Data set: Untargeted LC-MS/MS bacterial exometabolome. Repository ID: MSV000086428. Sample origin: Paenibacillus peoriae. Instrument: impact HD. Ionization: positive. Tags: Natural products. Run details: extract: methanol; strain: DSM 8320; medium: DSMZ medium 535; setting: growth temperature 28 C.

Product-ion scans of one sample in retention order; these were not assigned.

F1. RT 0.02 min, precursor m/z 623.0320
269.917 | 0.049; 289.925 | 0.061; 291.921 | 0.051; 331.939 | 0.127; 351.947 | 0.104; 353.942 | 0.063; 393.960 | 0.222; 413.967 | 0.160; 415.963 | 0.151; 455.981 | 0.216; 457.977 | 0.075; 475.987 | 0.273; 477.983 | 0.429; 540.003 | 1.000; 541.006 | 0.115; 558.014 | 0.391; 559.015 | 0.049; 623.031 | 0.814

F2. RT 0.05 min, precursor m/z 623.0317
289.925 | 0.052; 331.939 | 0.077; 351.947 | 0.071; 353.942 | 0.051; 393.961 | 0.175; 413.967 | 0.121; 415.964 | 0.117; 455.982 | 0.167; 457.976 | 0.051; 475.987 | 0.192; 477.983 | 0.325; 540.002 | 0.904; 541.005 | 0.104; 558.014 | 0.299; 623.032 | 1.000

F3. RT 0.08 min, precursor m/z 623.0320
289.925 | 0.044; 331.940 | 0.076; 351.948 | 0.067; 353.941 | 0.037; 393.960 | 0.154; 413.967 | 0.107; 415.963 | 0.096; 455.980 | 0.156; 457.977 | 0.042; 475.988 | 0.163; 477.983 | 0.333; 540.003 | 0.792; 541.004 | 0.092; 558.013 | 0.283; 623.032 | 1.000

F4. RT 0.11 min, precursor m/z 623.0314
289.926 | 0.038; 331.940 | 0.095; 351.947 | 0.070; 353.943 | 0.041; 393.960 | 0.166; 413.968 | 0.114; 415.964 | 0.103; 455.980 | 0.169; 457.978 | 0.044; 475.987 | 0.183; 477.983 | 0.332; 478.982 | 0.038; 540.003 | 0.821; 541.005 | 0.099; 558.014 | 0.298; 623.031 | 1.000

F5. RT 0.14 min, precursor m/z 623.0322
289.926 | 0.049; 331.939 | 0.083; 351.948 | 0.070; 353.942 | 0.040; 393.961 | 0.165; 413.966 | 0.101; 415.963 | 0.118; 455.980 | 0.151; 457.975 | 0.042; 475.989 | 0.187; 477.984 | 0.326; 478.982 | 0.057; 540.003 | 0.842; 541.005 | 0.096; 558.013 | 0.289; 623.032 | 1.000

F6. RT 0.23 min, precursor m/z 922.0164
112.855 | 0.208; 136.903 | 0.179; 186.966 | 0.223; 191.049 | 0.651; 193.005 | 0.234; 202.942 | 0.205; 207.024 | 0.889; 219.059 | 0.550; 222.999 | 0.282; 235.035 | 0.344; 260.908 | 0.266; 268.980 | 1.000; 284.953 | 0.444; 350.990 | 0.233; 355.070 | 0.403; 371.046 | 0.193; 432.998 | 0.411; 515.001 | 0.186

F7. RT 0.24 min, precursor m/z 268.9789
104.949 | 1.000; 110.029 | 0.112; 141.030 | 0.102; 153.031 | 0.044; 156.043 | 0.071; 165.071 | 0.088; 183.084 | 0.086; 186.967 | 0.100; 191.050 | 0.044; 195.050 | 0.044; 210.098 | 0.061; 211.082 | 0.459; 212.082 | 0.045

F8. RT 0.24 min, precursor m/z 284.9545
83.997 | 0.089; 98.016 | 0.084; 104.949 | 0.126; 110.030 | 0.210; 120.926 | 0.455; 136.039 | 0.087; 139.014 | 0.183; 139.051 | 0.075; 175.087 | 0.109; 181.067 | 0.828; 182.073 | 0.122; 208.079 | 0.062; 209.067 | 1.000; 209.101 | 0.124; 210.071 | 0.131; 226.095 | 0.126; 251.091 | 0.198; 268.122 | 0.064

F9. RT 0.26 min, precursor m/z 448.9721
70.013 | 0.067; 84.033 | 0.051; 104.009 | 0.089; 129.064 | 0.220; 130.030 | 0.100; 130.047 | 0.116; 147.078 | 0.364; 169.064 | 0.044; 175.059 | 0.207; 191.047 | 0.052; 202.943 | 0.048; 214.104 | 0.048; 226.131 | 0.119; 244.143 | 1.000; 245.146 | 0.203; 315.186 | 0.122; 446.236 | 0.111; 447.238 | 0.043

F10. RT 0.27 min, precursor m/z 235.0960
70.013 | 0.053; 82.004 | 0.089; 83.012 | 0.058; 92.999 | 0.057; 110.029 | 1.000; 111.032 | 0.049; 121.000 | 0.041; 154.040 | 0.061; 162.070 | 0.130; 207.098 | 0.072; 217.084 | 0.071; 235.096 | 0.460

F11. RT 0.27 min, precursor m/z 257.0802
70.013 | 0.216; 84.033 | 1.000; 86.049 | 0.249; 98.015 | 0.215; 98.931 | 0.301; 110.029 | 0.991; 125.032 | 0.357; 127.049 | 0.193; 129.064 | 0.292; 130.048 | 0.571; 147.078 | 0.250; 155.047 | 0.369; 156.043 | 0.241; 168.090 | 0.431; 176.036 | 0.740; 195.087 | 0.364; 196.089 | 0.920; 257.081 | 0.495

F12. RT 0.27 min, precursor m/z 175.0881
70.013 | 1.000; 83.997 | 0.041; 84.033 | 0.367; 110.029 | 0.117; 113.028 | 0.042; 116.030 | 0.120; 129.062 | 0.057; 130.059 | 0.279; 175.089 | 0.053

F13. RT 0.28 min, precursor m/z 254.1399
98.015 | 0.132; 110.029 | 0.150; 122.056 | 0.053; 125.032 | 0.209; 167.087 | 0.390; 194.102 | 0.127; 195.085 | 1.000; 196.088 | 0.114; 254.141 | 0.127

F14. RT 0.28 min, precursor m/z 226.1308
70.013 | 0.233; 84.033 | 0.248; 98.015 | 0.426; 99.010 | 0.250; 110.028 | 0.110; 112.035 | 0.070; 125.031 | 0.771; 129.064 | 0.048; 130.047 | 0.076; 141.066 | 1.000; 153.032 | 0.065; 154.040 | 0.354; 167.051 | 0.099; 169.065 | 0.954; 181.104 | 0.145; 209.103 | 0.539; 210.106 | 0.052; 226.132 | 0.052

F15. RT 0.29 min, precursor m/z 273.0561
70.013 | 0.194; 84.033 | 0.463; 91.008 | 0.202; 110.029 | 0.547; 112.045 | 0.241; 116.029 | 0.156; 119.008 | 0.164; 129.064 | 0.305; 136.040 | 0.388; 153.032 | 0.281; 156.043 | 0.151; 158.058 | 0.184; 166.074 | 0.181; 175.089 | 0.563; 195.050 | 0.423; 211.084 | 0.415; 212.085 | 1.000; 271.138 | 0.198

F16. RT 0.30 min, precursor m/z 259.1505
83.996 | 0.100; 84.033 | 1.000; 85.036 | 0.050; 86.049 | 0.243; 98.931 | 0.043; 102.011 | 0.078; 110.029 | 0.482; 129.064 | 0.459; 130.011 | 0.059; 130.048 | 0.379; 147.078 | 0.295; 155.057 | 0.080; 156.043 | 0.138; 157.064 | 0.042; 197.137 | 0.087; 215.113 | 0.060; 240.111 | 0.052; 257.080 | 0.117

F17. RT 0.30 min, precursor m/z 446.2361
70.013 | 0.069; 84.033 | 0.046; 104.009 | 0.077; 129.064 | 0.130; 130.030 | 0.084; 130.048 | 0.092; 147.078 | 0.316; 175.059 | 0.173; 203.058 | 0.040; 226.131 | 0.125; 244.144 | 1.000; 245.147 | 0.142; 315.188 | 0.119; 446.237 | 0.146

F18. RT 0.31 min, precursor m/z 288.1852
70.013 | 0.133; 84.032 | 0.063; 86.049 | 0.330; 98.931 | 0.048; 110.029 | 0.107; 112.045 | 0.076; 115.045 | 0.055; 116.030 | 0.291; 129.065 | 0.056; 130.059 | 0.159; 136.025 | 0.140; 152.023 | 0.120; 156.080 | 0.109; 158.059 | 0.281; 175.088 | 1.000; 176.092 | 0.065; 271.156 | 0.083; 288.186 | 0.327

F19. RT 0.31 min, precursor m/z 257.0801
70.013 | 0.086; 83.012 | 0.056; 83.996 | 0.151; 84.033 | 1.000; 86.049 | 0.227; 110.029 | 0.456; 125.032 | 0.058; 129.064 | 0.261; 130.011 | 0.062; 130.049 | 0.260; 147.078 | 0.135; 152.024 | 0.084; 155.056 | 0.057; 156.044 | 0.070; 168.091 | 0.045; 195.085 | 0.056; 196.087 | 0.132; 257.080 | 0.054

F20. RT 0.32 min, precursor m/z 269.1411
83.012 | 0.074; 92.999 | 0.086; 110.029 | 1.000; 111.032 | 0.065; 122.032 | 0.047; 136.025 | 0.135; 137.009 | 0.077; 141.029 | 0.048; 148.052 | 0.059; 156.043 | 0.135; 165.070 | 0.041; 178.104 | 0.062; 193.077 | 0.044; 211.082 | 0.201; 221.078 | 0.048

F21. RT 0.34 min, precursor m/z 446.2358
70.013 | 0.076; 84.033 | 0.057; 104.009 | 0.085; 129.064 | 0.195; 130.030 | 0.078; 130.047 | 0.092; 147.077 | 0.314; 175.059 | 0.179; 226.131 | 0.148; 235.096 | 0.187; 244.143 | 1.000; 245.147 | 0.142; 315.187 | 0.128; 446.236 | 0.149

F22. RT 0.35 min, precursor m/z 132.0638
80.996 | 0.077; 82.003 | 0.100; 83.010 | 0.087; 84.033 | 0.153; 86.049 | 1.000; 87.055 | 0.103; 95.016 | 0.093; 110.028 | 0.168; 111.980 | 0.132; 112.988 | 0.051; 118.995 | 0.043; 122.032 | 0.066

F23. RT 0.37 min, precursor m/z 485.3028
70.013 | 0.046; 86.049 | 0.202; 129.063 | 0.136; 130.048 | 0.052; 131.080 | 0.197; 147.077 | 0.228; 181.067 | 0.045; 195.085 | 0.052; 208.074 | 0.075; 225.099 | 0.071; 226.131 | 0.103; 242.127 | 0.109; 244.143 | 1.000; 245.146 | 0.135; 254.140 | 0.305; 354.201 | 0.090; 355.186 | 0.150; 485.303 | 0.149

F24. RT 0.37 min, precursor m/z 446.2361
70.013 | 0.071; 84.033 | 0.089; 104.009 | 0.087; 127.048 | 0.057; 129.064 | 0.352; 130.030 | 0.095; 130.047 | 0.099; 141.066 | 0.040; 147.078 | 0.307; 175.059 | 0.186; 203.058 | 0.048; 226.131 | 0.141; 235.096 | 0.406; 236.099 | 0.055; 244.144 | 1.000; 245.147 | 0.131; 315.187 | 0.104; 446.237 | 0.140

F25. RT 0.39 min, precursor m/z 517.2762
70.013 | 0.049; 84.032 | 0.048; 127.048 | 0.196; 129.064 | 0.141; 130.048 | 0.063; 141.066 | 0.048; 147.078 | 0.231; 169.065 | 0.052; 175.059 | 0.393; 203.058 | 0.327; 226.131 | 0.129; 244.143 | 1.000; 245.147 | 0.137; 274.103 | 0.048; 315.187 | 0.215; 517.275 | 0.364

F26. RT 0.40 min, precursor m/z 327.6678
84.033 | 0.410; 86.049 | 0.083; 110.029 | 1.000; 111.032 | 0.059; 129.064 | 0.123; 156.043 | 0.133; 156.105 | 0.045; 209.077 | 0.069; 223.131 | 0.071; 227.090 | 0.402; 228.093 | 0.052; 241.095 | 0.043; 251.129 | 0.044; 298.123 | 0.069

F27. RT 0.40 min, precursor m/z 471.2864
70.013 | 0.052; 84.033 | 0.044; 129.063 | 0.194; 130.012 | 0.059; 147.041 | 0.329; 227.079 | 0.070; 235.095 | 0.078; 244.107 | 1.000; 245.110 | 0.116; 254.139 | 0.063; 471.289 | 0.057

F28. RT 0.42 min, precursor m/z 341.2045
70.013 | 0.278; 84.033 | 0.159; 86.049 | 0.214; 110.029 | 1.000; 129.064 | 0.226; 130.048 | 0.170; 147.077 | 0.410; 155.048 | 0.123; 156.043 | 0.147; 156.105 | 0.105; 157.100 | 0.131; 166.029 | 0.171; 178.104 | 0.106; 226.131 | 0.134; 227.090 | 0.336; 244.144 | 0.937; 245.147 | 0.129; 341.205 | 0.316

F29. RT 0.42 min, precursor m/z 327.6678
84.033 | 0.426; 86.049 | 0.099; 110.029 | 1.000; 111.032 | 0.063; 129.064 | 0.144; 156.043 | 0.146; 178.104 | 0.046; 187.042 | 0.040; 209.077 | 0.092; 223.131 | 0.100; 227.090 | 0.409; 228.092 | 0.049; 251.129 | 0.044; 298.123 | 0.067

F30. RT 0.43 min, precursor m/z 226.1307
70.013 | 0.230; 84.033 | 0.320; 86.049 | 0.053; 98.015 | 0.054; 110.029 | 0.187; 112.034 | 0.078; 125.032 | 1.000; 126.036 | 0.068; 127.048 | 0.057; 129.064 | 0.105; 153.032 | 0.095; 154.040 | 0.672; 155.044 | 0.055; 181.103 | 0.176; 209.103 | 0.998; 210.106 | 0.098; 211.118 | 0.062; 226.131 | 0.058

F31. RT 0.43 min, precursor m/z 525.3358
70.014 | 0.044; 147.078 | 0.084; 157.100 | 0.103; 185.100 | 0.047; 226.131 | 0.060; 244.144 | 0.640; 245.147 | 0.087; 341.205 | 1.000; 342.208 | 0.216; 522.264 | 0.052; 525.336 | 0.078

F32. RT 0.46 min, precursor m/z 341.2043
70.013 | 0.139; 84.033 | 0.138; 86.049 | 0.123; 110.029 | 1.000; 120.040 | 0.127; 129.064 | 0.275; 130.049 | 0.094; 147.078 | 0.213; 156.044 | 0.108; 166.029 | 0.162; 178.104 | 0.080; 209.076 | 0.111; 226.131 | 0.089; 227.090 | 0.350; 234.101 | 0.076; 244.144 | 0.445; 251.129 | 0.073; 341.205 | 0.124

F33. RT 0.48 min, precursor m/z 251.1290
98.015 | 0.086; 110.029 | 0.443; 125.032 | 0.204; 167.086 | 0.306; 178.104 | 0.124; 194.101 | 0.065; 195.085 | 1.000; 251.129 | 0.093

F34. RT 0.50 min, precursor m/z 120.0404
76.989 | 0.195; 91.008 | 0.490; 92.010 | 0.043; 93.025 | 0.056; 95.003 | 0.088; 102.003 | 0.099; 103.010 | 1.000; 104.013 | 0.116; 105.001 | 0.267; 118.025 | 0.080; 120.040 | 0.140

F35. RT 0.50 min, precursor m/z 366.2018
86.049 | 0.072; 110.029 | 1.000; 111.032 | 0.054; 116.030 | 0.042; 120.041 | 0.151; 138.030 | 0.080; 156.043 | 0.111; 166.029 | 0.593; 166.053 | 0.088; 167.032 | 0.040; 178.104 | 0.210; 190.106 | 0.063; 199.081 | 0.048; 223.131 | 0.219; 234.101 | 0.284; 235.097 | 0.287; 251.129 | 0.308; 253.109 | 0.115

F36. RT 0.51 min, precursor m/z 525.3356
70.013 | 0.048; 129.064 | 0.043; 147.078 | 0.087; 157.100 | 0.088; 185.100 | 0.043; 226.132 | 0.056; 244.144 | 0.618; 245.146 | 0.094; 341.205 | 1.000; 342.208 | 0.200; 525.335 | 0.084

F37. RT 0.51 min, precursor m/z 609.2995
136.038 | 0.056; 166.029 | 0.042; 203.076 | 0.252; 227.090 | 0.320; 228.093 | 0.039; 244.117 | 0.173; 251.130 | 0.082; 253.109 | 0.057; 366.155 | 0.065; 366.202 | 0.075; 379.199 | 0.057; 390.167 | 0.038; 407.195 | 0.061; 466.270 | 0.032; 494.268 | 0.050; 522.264 | 0.051; 591.288 | 0.032; 609.300 | 1.000

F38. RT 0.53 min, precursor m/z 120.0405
76.988 | 0.171; 80.985 | 0.045; 91.007 | 0.516; 92.011 | 0.057; 95.004 | 0.076; 102.002 | 0.104; 103.011 | 1.000; 104.014 | 0.144; 105.002 | 0.227; 118.025 | 0.099; 120.041 | 0.151

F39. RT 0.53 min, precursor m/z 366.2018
86.049 | 0.075; 110.029 | 1.000; 111.032 | 0.057; 116.029 | 0.050; 120.041 | 0.099; 136.039 | 0.046; 138.029 | 0.075; 156.043 | 0.126; 166.029 | 0.597; 167.032 | 0.045; 178.104 | 0.207; 190.106 | 0.068; 203.076 | 0.047; 223.131 | 0.198; 234.101 | 0.279; 235.097 | 0.279; 251.129 | 0.301; 253.109 | 0.103

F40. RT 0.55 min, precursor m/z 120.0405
76.988 | 0.135; 80.985 | 0.066; 91.007 | 0.453; 92.010 | 0.053; 95.003 | 0.081; 102.002 | 0.107; 103.010 | 1.000; 104.013 | 0.140; 105.001 | 0.228; 118.024 | 0.094; 120.040 | 0.104

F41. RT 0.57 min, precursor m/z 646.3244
104.009 | 0.104; 129.064 | 0.065; 147.078 | 0.121; 173.061 | 0.101; 201.060 | 0.362; 226.131 | 0.102; 244.144 | 1.000; 245.147 | 0.133; 314.101 | 0.109; 315.187 | 0.193; 332.113 | 0.246; 333.117 | 0.042; 403.155 | 0.061; 446.237 | 0.056; 628.313 | 0.045; 646.324 | 0.799

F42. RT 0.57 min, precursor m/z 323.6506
70.013 | 0.130; 83.996 | 0.181; 84.032 | 0.120; 102.011 | 0.145; 104.009 | 0.239; 110.029 | 0.314; 127.048 | 0.161; 129.064 | 0.221; 130.048 | 0.152; 147.078 | 0.396; 155.048 | 0.326; 173.061 | 0.178; 175.059 | 0.213; 226.131 | 0.139; 244.143 | 1.000; 245.146 | 0.129; 301.032 | 0.126; 315.186 | 0.202

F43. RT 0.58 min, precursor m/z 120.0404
76.989 | 0.183; 91.007 | 0.595; 95.004 | 0.155; 102.003 | 0.174; 103.011 | 1.000; 104.010 | 0.065; 105.002 | 0.202; 118.024 | 0.155; 120.039 | 0.106

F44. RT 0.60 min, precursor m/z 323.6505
70.013 | 0.146; 83.996 | 0.207; 84.032 | 0.156; 102.011 | 0.142; 104.009 | 0.282; 110.029 | 0.427; 127.047 | 0.168; 129.063 | 0.301; 130.048 | 0.172; 136.038 | 0.141; 147.077 | 0.368; 155.048 | 0.360; 173.061 | 0.148; 175.059 | 0.217; 244.143 | 1.000; 245.146 | 0.127; 301.032 | 0.201; 315.187 | 0.218

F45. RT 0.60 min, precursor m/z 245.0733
70.013 | 0.070; 84.033 | 0.080; 110.029 | 0.198; 116.030 | 0.080; 120.040 | 0.294; 125.032 | 0.341; 129.064 | 0.065; 153.068 | 0.078; 181.067 | 1.000; 182.070 | 0.087

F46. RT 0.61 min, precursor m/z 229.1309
69.017 | 0.071; 70.013 | 1.000; 71.016 | 0.044; 72.029 | 0.064; 83.997 | 0.128; 84.032 | 0.178; 86.049 | 0.910; 110.029 | 0.300; 120.040 | 0.041; 125.032 | 0.101; 129.063 | 0.052; 147.080 | 0.042; 156.044 | 0.048; 181.067 | 0.189; 183.083 | 0.083; 229.129 | 0.061

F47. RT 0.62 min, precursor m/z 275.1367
70.013 | 0.129; 84.033 | 0.136; 86.049 | 0.047; 91.008 | 0.211; 110.029 | 0.074; 119.009 | 0.238; 129.064 | 0.469; 136.039 | 1.000; 137.042 | 0.073; 147.009 | 0.045; 187.079 | 0.646; 188.082 | 0.052; 244.143 | 0.069

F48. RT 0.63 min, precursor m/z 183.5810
83.012 | 0.096; 86.049 | 0.082; 92.999 | 0.108; 110.029 | 1.000; 111.032 | 0.047; 156.043 | 0.059

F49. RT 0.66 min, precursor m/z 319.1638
70.013 | 0.124; 72.030 | 0.112; 84.033 | 0.607; 86.049 | 0.503; 104.009 | 0.124; 110.029 | 0.790; 116.030 | 0.337; 129.064 | 0.702; 130.030 | 0.090; 156.043 | 1.000; 157.046 | 0.088; 173.098 | 0.909; 174.100 | 0.105; 175.059 | 0.138; 185.135 | 0.103; 187.078 | 0.111; 197.137 | 0.202; 231.101 | 0.149

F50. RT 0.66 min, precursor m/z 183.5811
83.012 | 0.115; 86.049 | 0.074; 92.999 | 0.107; 110.029 | 1.000; 111.032 | 0.058; 156.043 | 0.050

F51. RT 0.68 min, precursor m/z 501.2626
70.013 | 0.075; 86.049 | 0.142; 157.100 | 0.669; 158.103 | 0.068; 184.078 | 0.053; 185.099 | 0.319; 195.049 | 0.054; 203.076 | 1.000; 204.079 | 0.113; 212.077 | 0.064; 228.111 | 0.064; 241.060 | 0.268; 283.075 | 0.376; 299.119 | 0.082; 299.156 | 0.130; 300.103 | 0.156; 317.130 | 0.196; 441.191 | 0.058

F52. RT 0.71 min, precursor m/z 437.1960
70.013 | 0.162; 84.033 | 0.066; 110.029 | 0.050; 129.064 | 0.222; 136.039 | 0.773; 137.042 | 0.074; 147.078 | 0.046; 201.060 | 0.053; 203.076 | 1.000; 204.079 | 0.098; 207.087 | 0.224; 225.135 | 0.072; 235.087 | 0.047; 242.164 | 0.126; 244.144 | 0.134; 322.172 | 0.040

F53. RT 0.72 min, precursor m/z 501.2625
70.013 | 0.068; 86.049 | 0.150; 157.100 | 0.644; 158.103 | 0.068; 184.079 | 0.055; 185.099 | 0.309; 203.076 | 1.000; 204.079 | 0.102; 212.077 | 0.067; 228.111 | 0.062; 241.059 | 0.240; 283.074 | 0.358; 284.078 | 0.057; 299.119 | 0.073; 299.155 | 0.127; 300.103 | 0.163; 317.131 | 0.174; 441.191 | 0.061

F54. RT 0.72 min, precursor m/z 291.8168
70.013 | 0.222; 72.029 | 0.115; 84.033 | 0.645; 104.009 | 0.157; 110.029 | 0.165; 129.064 | 1.000; 130.048 | 0.305; 141.066 | 0.113; 147.078 | 0.397; 155.084 | 0.134; 173.061 | 0.124; 195.084 | 0.099; 201.060 | 0.109; 226.130 | 0.092; 240.112 | 0.205; 244.144 | 0.683; 249.139 | 0.122; 286.122 | 0.129

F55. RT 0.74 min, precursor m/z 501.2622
70.013 | 0.074; 86.049 | 0.151; 157.100 | 0.664; 158.103 | 0.069; 185.099 | 0.338; 195.048 | 0.059; 203.076 | 1.000; 204.079 | 0.101; 212.077 | 0.068; 228.110 | 0.057; 241.059 | 0.230; 283.074 | 0.339; 284.077 | 0.059; 299.119 | 0.069; 299.155 | 0.140; 300.103 | 0.166; 317.130 | 0.187; 441.191 | 0.060

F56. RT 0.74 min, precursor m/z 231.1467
69.018 | 0.076; 70.013 | 0.347; 72.029 | 0.098; 84.033 | 0.097; 86.049 | 1.000; 87.052 | 0.054; 110.028 | 0.090; 116.030 | 0.254; 120.041 | 0.044; 129.063 | 0.049

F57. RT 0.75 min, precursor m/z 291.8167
70.013 | 0.292; 72.030 | 0.114; 84.033 | 0.742; 86.049 | 0.131; 104.009 | 0.145; 110.029 | 0.301; 129.064 | 1.000; 130.048 | 0.333; 141.066 | 0.134; 147.078 | 0.459; 155.085 | 0.131; 156.042 | 0.133; 173.062 | 0.116; 201.060 | 0.107; 226.131 | 0.141; 240.112 | 0.165; 244.144 | 0.737; 286.122 | 0.136

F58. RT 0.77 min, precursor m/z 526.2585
86.049 | 0.115; 110.029 | 0.891; 111.032 | 0.059; 156.043 | 0.079; 187.042 | 0.116; 209.077 | 0.138; 227.090 | 1.000; 228.093 | 0.116; 244.144 | 0.089; 341.205 | 0.144; 391.198 | 0.089; 397.210 | 0.049; 409.211 | 0.103; 419.195 | 0.057; 437.207 | 0.138; 508.248 | 0.163; 509.251 | 0.049; 526.259 | 0.380

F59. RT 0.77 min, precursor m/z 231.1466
69.017 | 0.067; 70.014 | 0.269; 72.030 | 0.160; 84.032 | 0.079; 86.049 | 1.000; 87.052 | 0.054; 110.029 | 0.112; 116.030 | 0.281

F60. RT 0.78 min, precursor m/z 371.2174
83.996 | 0.203; 84.033 | 0.401; 86.048 | 0.452; 110.029 | 0.187; 127.047 | 0.108; 129.027 | 0.367; 129.064 | 0.458; 130.048 | 0.745; 146.024 | 0.066; 147.078 | 0.567; 155.047 | 0.109; 169.101 | 0.064; 188.043 | 0.090; 197.101 | 1.000; 198.103 | 0.101; 260.176 | 0.059; 270.162 | 0.060; 371.218 | 0.657

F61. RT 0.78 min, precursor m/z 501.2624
70.013 | 0.190; 86.049 | 0.165; 136.039 | 0.158; 147.041 | 0.336; 157.100 | 0.610; 185.100 | 0.290; 187.079 | 0.354; 188.075 | 0.133; 198.060 | 0.280; 203.076 | 0.957; 216.073 | 0.147; 233.104 | 0.212; 241.060 | 0.219; 244.107 | 1.000; 283.074 | 0.350; 299.155 | 0.106; 300.103 | 0.159; 317.130 | 0.137

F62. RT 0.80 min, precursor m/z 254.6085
70.014 | 0.065; 83.996 | 0.091; 84.032 | 0.086; 86.049 | 0.051; 110.029 | 0.493; 120.041 | 0.217; 125.033 | 0.099; 129.063 | 0.062; 150.933 | 0.049; 156.043 | 0.073; 166.054 | 0.051; 167.087 | 0.149; 194.102 | 0.080; 195.085 | 1.000; 196.087 | 0.104; 227.089 | 0.062

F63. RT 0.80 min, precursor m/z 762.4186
129.064 | 0.214; 136.039 | 0.245; 181.067 | 0.144; 215.113 | 0.154; 239.128 | 0.399; 240.112 | 0.470; 257.104 | 0.071; 257.140 | 0.477; 258.143 | 0.077; 292.112 | 0.544; 293.115 | 0.080; 343.220 | 0.182; 403.151 | 0.072; 420.180 | 0.392; 421.181 | 0.097; 471.286 | 0.074; 548.281 | 0.200; 762.418 | 1.000

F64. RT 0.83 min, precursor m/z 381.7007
91.008 | 0.051; 119.009 | 0.089; 129.027 | 0.047; 129.064 | 0.338; 136.039 | 1.000; 137.042 | 0.077; 146.057 | 0.044; 147.009 | 0.104; 181.067 | 0.113; 215.114 | 0.259; 239.091 | 0.050; 239.127 | 0.116; 240.112 | 0.139; 343.222 | 0.044; 367.198 | 0.040

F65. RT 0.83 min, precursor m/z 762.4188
129.064 | 0.229; 136.038 | 0.264; 181.068 | 0.163; 215.113 | 0.174; 239.127 | 0.430; 240.112 | 0.474; 257.140 | 0.488; 258.142 | 0.081; 275.084 | 0.079; 292.112 | 0.568; 293.116 | 0.094; 343.220 | 0.184; 358.161 | 0.089; 420.179 | 0.434; 421.182 | 0.086; 471.286 | 0.088; 548.279 | 0.212; 762.418 | 1.000

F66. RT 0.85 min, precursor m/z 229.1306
70.013 | 0.348; 72.030 | 0.046; 83.996 | 0.054; 84.033 | 0.099; 84.992 | 0.135; 86.048 | 0.751; 87.052 | 0.041; 96.035 | 0.102; 110.029 | 0.069; 112.994 | 0.070; 113.065 | 0.417; 116.029 | 1.000; 129.062 | 0.053; 141.066 | 0.669; 142.068 | 0.065; 169.065 | 0.098; 211.082 | 0.075

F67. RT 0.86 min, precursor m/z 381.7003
70.013 | 0.045; 91.008 | 0.043; 110.029 | 0.115; 119.009 | 0.079; 129.027 | 0.040; 129.064 | 0.317; 136.038 | 1.000; 137.042 | 0.089; 147.008 | 0.107; 156.043 | 0.131; 173.061 | 0.045; 181.068 | 0.108; 215.114 | 0.261; 239.091 | 0.041; 239.127 | 0.108; 240.112 | 0.136; 270.126 | 0.058; 343.221 | 0.043

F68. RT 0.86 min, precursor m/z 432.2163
144.045 | 0.045; 146.025 | 0.196; 159.059 | 0.050; 188.042 | 1.000; 189.045 | 0.130; 205.071 | 0.222; 211.082 | 0.042

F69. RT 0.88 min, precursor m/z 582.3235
84.033 | 0.076; 129.064 | 1.000; 130.067 | 0.074; 215.114 | 0.517; 216.116 | 0.061; 240.075 | 0.047; 240.112 | 0.201; 343.220 | 0.099; 351.153 | 0.097; 368.181 | 0.079; 465.238 | 0.086; 582.324 | 0.616

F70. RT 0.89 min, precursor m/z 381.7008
110.029 | 0.212; 119.009 | 0.094; 129.027 | 0.052; 129.064 | 0.325; 136.039 | 1.000; 137.042 | 0.081; 147.009 | 0.111; 156.043 | 0.301; 173.061 | 0.049; 181.067 | 0.109; 197.101 | 0.046; 215.114 | 0.280; 239.091 | 0.056; 239.128 | 0.120; 240.113 | 0.135; 270.126 | 0.072; 343.220 | 0.050; 380.182 | 0.098

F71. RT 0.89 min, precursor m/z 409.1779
144.045 | 0.050; 146.025 | 0.247; 159.058 | 0.054; 188.042 | 1.000; 189.045 | 0.114; 205.071 | 0.203

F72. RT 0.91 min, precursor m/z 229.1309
69.017 | 0.045; 70.013 | 0.344; 72.029 | 0.044; 83.996 | 0.096; 84.033 | 0.083; 84.992 | 0.075; 86.049 | 0.624; 110.029 | 0.054; 113.066 | 0.194; 116.030 | 1.000; 141.066 | 0.314; 169.065 | 0.043; 185.062 | 0.110

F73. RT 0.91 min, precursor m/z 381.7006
91.008 | 0.043; 110.029 | 0.180; 119.008 | 0.086; 129.064 | 0.332; 136.039 | 1.000; 137.042 | 0.083; 146.057 | 0.047; 147.009 | 0.095; 156.043 | 0.298; 181.068 | 0.101; 197.100 | 0.048; 215.114 | 0.270; 239.092 | 0.046; 239.128 | 0.115; 240.112 | 0.146; 270.125 | 0.052; 343.221 | 0.044; 380.182 | 0.092

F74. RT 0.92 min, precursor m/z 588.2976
185.027 | 0.051; 187.079 | 0.628; 188.081 | 0.055; 198.060 | 0.069; 202.055 | 0.576; 257.103 | 0.084; 259.083 | 0.106; 268.072 | 0.117; 275.116 | 0.096; 285.101 | 1.000; 286.103 | 0.155; 303.114 | 0.667; 304.116 | 0.087; 356.181 | 0.085; 374.191 | 0.045; 384.177 | 0.266; 385.179 | 0.058; 402.190 | 0.097
